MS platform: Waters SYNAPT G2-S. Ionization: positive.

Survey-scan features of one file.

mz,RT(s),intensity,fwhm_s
131.943,227,1.2e2,3
158.968,227,1.1e2,2
126.981,227,2.9e2,4
166.953,227,1.9e2,8
429.246,227,1.8e2,4
219.933,227,1.8e2,2
124.950,227,1.5e2,4
172.971,227,1.3e2,9
284.237,227,1.4e2,10
312.326,227,9.9e1,7
134.021,227,7.1e1,5
92.960,227,1.0e2,5
207.982,227,8.7e1,8
194.114,229,3.7e2,5
268.909,229,1.9e2,3
241.881,229,1.1e2,11
184.986,230,1.5e2,4
201.885,230,1.2e2,4
200.141,230,4.3e2,13
100.950,230,2.7e2,6
102.006,230,2.6e2,6
199.177,230,2.3e2,2
219.930,230,2.0e2,6
143.952,230,1.1e2,7
214.906,230,5.9e1,3
138.965,231,1.8e2,8
176.979,231,1.7e2,8
357.844,231,1.0e2,4
114.953,231,1.0e2,3
258.884,231,9.1e1,5
209.978,231,1.9e2,9
280.872,231,1.2e2,3
279.863,231,1.2e2,5
127.950,231,1.1e2,8
78.978,231,1.3e2,1
151.916,231,1.3e2,10
93.967,231,1.3e2,3
161.089,231,1.2e2,2
101.957,231,9.9e1,3
256.893,231,5.1e1,4
